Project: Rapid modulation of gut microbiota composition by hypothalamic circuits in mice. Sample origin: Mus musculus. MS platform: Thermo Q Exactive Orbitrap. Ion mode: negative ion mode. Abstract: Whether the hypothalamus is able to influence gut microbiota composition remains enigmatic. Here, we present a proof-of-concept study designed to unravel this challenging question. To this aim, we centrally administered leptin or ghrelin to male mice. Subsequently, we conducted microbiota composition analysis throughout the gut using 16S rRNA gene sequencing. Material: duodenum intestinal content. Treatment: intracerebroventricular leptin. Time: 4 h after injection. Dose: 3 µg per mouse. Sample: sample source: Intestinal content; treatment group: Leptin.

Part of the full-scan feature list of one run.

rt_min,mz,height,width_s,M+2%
9.53,330.167,5.0e5,35,-
9.53,289.069,4.9e5,16,-
9.53,68.996,4.8e5,26,-
9.53,375.171,3.3e5,13,-
9.53,155.000,3.2e5,48,-
9.53,444.247,2.8e5,23,-
9.53,459.246,2.6e5,26,-
9.53,415.220,2.6e5,20,-
9.53,166.995,2.0e5,86,-
9.53,135.972,1.9e5,83,-
9.53,291.066,1.7e5,10,-
9.53,160.850,1.6e5,42,-
9.53,147.031,1.5e5,122,-
9.53,182.997,1.4e5,65,-
9.53,230.999,1.4e5,64,-
9.53,495.223,8.5e4,26,-
9.53,419.197,8.1e4,19,-
9.53,524.249,6.6e4,19,-
9.53,125.930,5.0e4,116,-
9.53,118.006,4.8e4,74,-
9.53,327.234,4.4e4,23,-
9.53,188.094,3.5e4,29,-
9.58,130.959,7.2e5,26,-
9.58,210.932,5.1e5,16,-
9.58,133.021,3.9e5,64,-
9.58,387.225,3.6e5,16,-
9.58,132.956,2.9e5,10,-
9.58,133.020,2.3e5,58,-
9.58,414.236,2.0e5,16,-
9.58,531.257,1.6e5,16,-
9.58,191.021,1.5e5,42,-
9.58,356.105,1.4e5,19,-
9.58,480.223,1.1e5,19,-
9.58,376.153,9.2e4,19,-
9.58,177.914,8.8e4,26,-
9.58,138.021,8.8e4,125,-
9.58,571.310,7.7e4,26,-
9.58,174.013,7.3e4,83,-
9.58,82.947,7.2e4,64,-
9.58,118.905,6.8e4,39,-
9.58,144.993,6.4e4,80,-
9.58,222.903,6.1e4,26,-
9.58,161.010,5.8e4,67,-
9.58,116.908,5.4e4,13,-
9.58,213.125,5.4e4,29,-
9.58,84.944,4.7e4,39,-
9.64,254.015,6.7e5,67,-
9.64,316.151,6.5e5,16,-
9.64,403.220,5.8e5,10,-
9.64,290.118,5.0e5,19,-
9.64,439.197,4.5e5,13,-
9.64,82.955,4.5e5,35,-
9.64,320.128,3.6e5,22,-
9.64,559.310,2.6e5,10,-
9.64,172.959,2.5e5,13,-
9.64,326.095,2.4e5,19,-
9.64,248.922,2.4e5,22,-
9.64,642.348,2.3e5,16,-
9.64,344.183,2.1e5,13,-
9.64,235.954,1.8e5,16,-
9.64,122.087,1.8e5,10,-
9.64,84.952,1.5e5,39,-
9.64,170.872,1.2e5,16,-
9.64,177.041,1.2e5,103,-
9.64,457.205,9.7e4,13,-
9.64,162.984,8.2e4,29,-
9.64,84.991,8.0e4,86,-
9.64,159.067,6.7e4,35,-
9.64,166.016,4.4e4,29,-
9.69,294.123,3.7e5,13,-
9.69,132.993,3.5e5,144,-
9.69,357.214,2.8e5,13,-
9.69,314.172,2.5e5,36,-
9.69,472.241,1.8e5,16,-
9.69,518.262,1.4e5,16,-
9.69,518.228,1.4e5,19,-
9.69,393.191,1.3e5,13,-
9.69,267.112,1.3e5,16,-
9.69,102.958,1.1e5,39,-
9.69,303.175,1.0e5,39,-
9.69,516.267,7.1e4,22,-
9.69,63.993,6.0e4,77,-
9.69,183.005,5.5e4,61,-
9.69,257.054,4.1e4,13,-
9.74,253.096,7.4e5,13,-
9.74,334.144,6.3e5,10,-
9.74,488.272,3.1e5,13,-
9.74,395.171,2.6e5,13,-
9.74,456.246,2.3e5,16,-
9.74,287.080,2.1e5,19,-
9.74,255.093,2.0e5,10,-
9.74,470.261,1.7e5,16,-
9.74,387.168,1.4e5,16,-
9.74,463.187,1.3e5,13,-
9.74,397.168,9.4e4,13,-
9.74,277.119,8.8e4,32,-
9.74,138.032,4.8e4,26,-
9.80,278.115,7.7e5,13,-
9.80,259.816,5.4e5,22,-
9.80,68.996,4.8e5,13,-
9.80,545.293,3.6e5,13,-
9.80,368.160,2.2e5,22,-
9.85,259.130,6.3e5,13,-
9.85,341.183,3.2e5,16,-
9.85,292.130,2.9e5,13,-
9.85,313.053,2.5e5,16,-
9.85,445.230,2.1e5,13,-
9.85,474.256,1.8e5,13,-
9.85,441.158,1.1e5,13,-
9.85,331.171,9.0e4,38,-
9.85,173.083,5.6e4,79,-
9.85,114.021,4.9e4,51,-
9.85,243.062,4.6e4,32,-
9.90,119.036,6.1e5,13,-
9.90,113.026,4.9e5,13,-
9.90,143.036,4.5e5,13,-
9.90,332.183,4.4e5,19,-
9.90,428.141,4.3e5,10,-
9.90,324.133,4.1e5,29,34
9.90,131.036,3.4e5,29,-
9.90,90.981,3.3e5,42,-
9.90,405.181,2.7e5,13,-
9.90,387.189,1.9e5,16,-
9.90,351.153,1.7e5,16,-
9.90,370.157,1.4e5,13,-
9.90,280.115,1.2e5,16,-
9.90,163.041,1.2e5,16,-
9.90,73.030,1.2e5,86,-
9.90,377.150,1.1e5,32,-
9.90,85.030,7.9e4,67,-
9.90,529.298,7.4e4,38,-
9.90,431.215,7.2e4,44,-
9.90,132.974,6.9e4,77,-
9.90,205.036,6.5e4,77,-
9.90,462.203,6.2e4,22,-
9.96,386.204,7.2e5,13,-
9.96,329.183,5.6e5,13,-
9.96,316.152,4.0e5,13,-
9.96,149.047,3.3e5,48,-
9.96,365.160,3.2e5,13,-
9.96,401.205,3.1e5,13,-
9.96,391.166,2.6e5,13,-
9.96,248.054,2.0e5,13,-
9.96,412.220,1.8e5,9,-
9.96,172.099,1.3e5,76,-
9.96,145.052,1.1e5,122,-
9.96,394.162,9.6e4,19,-
9.96,486.256,9.4e4,16,-
9.96,238.021,7.2e4,32,-
9.96,126.021,6.4e4,64,-
9.96,237.025,6.1e4,26,-
9.96,140.037,5.0e4,60,-
9.96,587.304,4.5e4,19,-
9.96,458.225,4.5e4,19,-
10.01,531.277,4.0e5,9,-
10.01,91.028,3.8e5,32,-
10.01,187.098,1.2e5,67,-
10.01,358.118,1.1e5,22,-
10.01,239.078,1.1e5,35,-
10.01,103.005,9.2e4,96,-
10.01,141.987,6.7e4,48,-
10.01,408.881,6.5e4,35,-
10.01,553.298,5.4e4,19,-
10.01,393.179,3.6e4,13,-
10.06,512.268,7.2e5,16,-
10.06,245.114,6.9e5,16,-
10.06,163.082,5.7e5,13,-
10.06,154.047,3.0e5,13,-
10.06,359.194,2.9e5,48,-
10.06,471.257,2.9e5,19,-
10.06,332.125,2.6e5,9,-
10.06,190.929,2.5e5,45,-
10.06,409.186,2.4e5,19,-
10.06,390.870,1.5e5,28,-
10.06,182.981,1.3e5,74,-
10.06,302.118,9.2e4,13,-
10.06,146.940,7.7e4,58,-
10.06,91.023,7.0e4,48,-
10.06,139.005,5.4e4,73,-
10.06,109.042,5.2e4,77,-
10.06,192.930,5.1e4,41,-
10.06,166.016,3.4e4,38,-
10.11,249.092,3.9e5,13,-
10.11,389.204,1.9e5,28,-
10.11,360.178,1.7e5,19,-
10.11,460.241,1.4e5,19,-
10.11,346.162,1.3e5,16,-
10.11,177.035,5.8e4,19,-
10.11,138.861,4.9e4,22,-
10.17,351.144,7.1e5,13,33
10.17,378.163,5.0e5,9,-
10.17,400.220,3.3e5,13,-
10.17,273.020,2.3e5,25,-
10.17,403.220,2.3e5,28,-
10.17,317.011,2.0e5,16,-
10.17,296.982,1.2e5,25,-
10.17,435.189,1.1e5,25,-
10.17,300.156,9.0e4,19,-
10.17,122.977,7.7e4,70,-
10.17,325.042,7.0e4,51,-
10.17,327.094,6.9e4,19,-
10.17,310.932,4.7e4,13,-
10.17,132.032,4.1e4,22,-
10.17,182.923,2.9e4,32,-
10.22,360.072,6.5e5,13,-
10.22,90.981,3.6e5,19,-
10.22,345.178,3.1e5,16,-
10.22,186.935,2.3e5,38,-
10.22,415.220,1.5e5,22,-
10.22,188.943,1.4e5,38,-
10.22,157.932,1.1e5,41,-
10.22,174.099,9.6e4,32,-
10.22,422.190,8.1e4,13,-
10.22,178.978,8.1e4,77,-
10.22,192.068,7.4e4,70,-
10.22,248.078,4.9e4,54,-
10.22,391.871,3.8e4,19,-
10.22,255.018,3.5e4,19,-
10.22,157.052,3.0e4,41,-
10.27,244.130,7.4e5,13,-
10.27,229.937,5.6e5,38,-
10.27,287.052,5.5e5,13,-
10.27,318.167,5.3e5,25,-
10.27,405.145,3.1e5,13,-
10.27,249.942,3.0e5,38,-
10.27,267.953,3.0e5,38,-
10.27,82.955,2.7e5,32,-
10.27,146.047,2.4e5,70,-
10.27,120.071,2.3e5,13,-
10.27,320.129,1.6e5,25,-
10.27,90.996,1.5e5,32,-
10.27,118.024,1.5e5,93,-
10.27,137.106,1.5e5,48,-
10.27,130.931,1.5e5,80,-
10.27,125.001,1.4e5,51,-
10.27,197.067,1.4e5,70,-
10.27,280.107,1.4e5,16,-
10.27,154.016,1.2e5,35,-
10.27,151.062,1.1e5,73,-
10.27,190.055,9.5e4,79,-
10.27,416.215,9.3e4,16,-
10.27,72.993,8.6e4,109,-
10.27,102.021,8.3e4,105,-
10.27,222.027,7.1e4,60,-
10.27,112.025,5.9e4,99,-
10.27,180.017,5.5e4,41,-
10.32,245.114,6.8e5,13,-
10.32,236.971,5.9e5,19,-
10.32,98.950,4.6e5,22,-
10.32,233.930,3.2e5,38,-
10.32,332.125,2.9e5,13,-
10.32,138.972,2.4e5,10,-
10.32,208.935,2.1e5,29,-
10.32,112.989,1.8e5,22,-
10.32,210.984,1.6e5,77,-
10.32,302.073,1.6e5,22,-
10.32,425.181,1.1e5,32,-
10.32,371.194,1.0e5,32,-
10.32,178.052,9.9e4,60,-
10.32,231.920,8.7e4,35,-
10.32,80.966,7.6e4,22,-
10.32,502.252,6.6e4,38,-
10.32,210.071,5.5e4,48,-
10.32,501.267,5.4e4,28,-
10.32,317.155,5.3e4,19,-
10.32,181.038,5.1e4,41,-
10.32,304.236,5.1e4,51,-
10.32,179.036,4.0e4,19,-
10.32,145.063,3.9e4,47,-
10.32,143.953,3.7e4,35,-
10.38,444.210,5.9e5,19,-
10.38,375.189,2.0e5,13,-
10.38,236.005,1.6e5,25,-
10.38,96.961,1.1e5,29,-
10.43,354.144,2.1e5,25,-
10.43,381.164,1.4e5,19,-
10.43,90.987,8.5e4,192,-
10.43,88.005,8.1e4,86,-
10.43,144.031,6.6e4,99,-
10.43,125.026,6.1e4,54,-
10.43,183.005,4.5e4,19,-
10.43,90.985,4.0e4,51,-
10.43,295.228,3.7e4,38,-
10.43,153.032,3.3e4,22,-
10.48,209.067,6.4e5,70,-
10.48,154.059,4.0e5,44,-
10.48,324.133,3.9e5,19,-
10.48,219.015,3.3e5,48,-
10.48,351.153,2.4e5,13,-
10.48,124.956,1.5e5,25,-
10.48,428.215,1.3e5,9,-
10.48,150.041,8.8e4,105,-
10.48,614.317,8.7e4,19,-
10.48,175.943,7.6e4,57,-
10.48,113.001,7.6e4,83,-
10.48,100.935,7.3e4,28,-
10.48,125.037,7.2e4,76,-
10.48,124.021,7.2e4,25,-
10.48,122.010,6.9e4,22,-
10.48,253.014,6.8e4,19,-
10.48,129.938,6.8e4,64,-
10.48,185.948,6.6e4,51,-
10.48,131.047,6.1e4,60,-
10.48,132.068,4.7e4,32,-
10.48,417.199,4.6e4,25,-
10.48,114.991,4.1e4,28,-
10.48,202.073,4.0e4,22,-
10.48,186.078,3.6e4,22,-
10.48,200.094,3.5e4,19,-
10.48,162.050,3.3e4,19,-
10.48,203.084,3.3e4,32,-
10.54,151.027,6.8e5,79,-
10.54,112.042,4.1e5,22,-
10.54,248.922,3.1e5,32,-
10.54,193.036,2.7e5,16,-
10.54,133.021,2.4e5,13,-
10.54,315.168,1.7e5,16,-
10.54,373.173,1.7e5,13,-
10.54,144.925,1.5e5,19,-
10.54,387.189,1.3e5,25,-
10.54,337.137,1.1e5,13,-
10.54,116.930,1.0e5,19,-
10.54,157.038,9.1e4,54,-
10.54,245.947,9.1e4,73,-
10.54,355.235,8.8e4,13,-
10.54,308.125,8.5e4,19,-
10.54,196.075,8.4e4,16,-
10.54,137.037,7.5e4,86,-
10.54,188.057,6.9e4,38,-
10.54,159.031,5.7e4,44,-
10.54,118.905,5.3e4,25,-
10.54,165.057,5.0e4,38,-
10.54,183.000,4.4e4,25,-
10.54,158.047,4.2e4,19,-
10.54,141.021,3.6e4,29,-
10.54,198.072,2.9e4,13,-
10.54,181.052,2.8e4,13,-
10.54,281.248,2.8e4,25,-
10.59,274.141,6.4e5,16,-
10.59,258.146,4.1e5,16,-
10.59,430.231,2.6e5,9,-
10.59,277.086,2.1e5,16,-
10.59,337.128,1.4e5,13,-
10.59,92.976,1.2e5,137,-
10.59,218.104,9.7e4,63,-
10.59,290.115,8.5e4,13,-
10.59,605.294,8.3e4,13,-
10.59,129.977,5.8e4,38,-
10.59,187.073,5.8e4,32,-
10.59,289.068,5.7e4,111,-
10.59,204.067,5.1e4,29,-
10.64,244.130,6.2e5,13,-
10.64,513.267,3.6e5,9,-
10.64,146.083,3.1e5,19,-
10.64,472.242,6.7e4,16,-
10.64,117.057,5.5e4,54,-
10.69,203.104,2.7e5,13,-
10.69,286.853,7.2e4,13,-
10.69,173.058,6.3e4,89,-
10.69,325.239,5.3e4,16,-
10.69,364.870,4.8e4,16,-
10.69,403.307,4.0e4,48,-
10.75,118.932,6.5e5,16,-
10.75,120.929,2.3e5,16,-
10.80,548.765,5.4e5,13,-
10.80,185.094,1.6e5,19,-
10.80,634.726,1.3e5,13,-
10.80,172.987,1.3e5,16,-
10.85,280.908,1.2e5,26,-
10.85,317.125,9.9e4,16,-
10.85,196.948,8.7e4,29,-
10.85,84.970,5.7e4,13,-
10.91,194.083,5.4e4,35,-
10.96,91.028,3.7e5,45,-
11.01,191.996,4.7e5,13,-
11.01,90.989,7.5e4,105,-
11.01,91.019,7.2e4,96,-
11.07,130.052,5.4e5,32,-
11.07,196.073,3.5e5,13,-
11.07,68.996,3.0e5,38,-
11.07,98.950,1.1e5,13,-
11.12,128.934,7.2e5,16,-
11.12,173.010,6.0e5,16,-
11.12,190.019,5.4e5,13,-
11.12,500.247,5.3e5,10,-
11.12,375.188,4.2e5,13,-
11.12,90.982,4.1e5,76,-
11.12,218.964,2.9e5,13,-
11.12,112.042,2.7e5,13,-
11.12,232.932,2.5e5,16,-
11.12,430.231,2.3e5,13,-
11.12,82.955,2.1e5,10,-
11.12,203.937,2.0e5,10,-
11.12,172.959,1.9e5,13,-
11.12,405.200,1.7e5,10,-
11.12,514.284,1.6e5,13,-
11.12,83.026,1.5e5,22,-
11.12,359.194,1.5e5,10,-
11.12,130.931,1.4e5,16,-
11.12,286.141,1.3e5,13,-
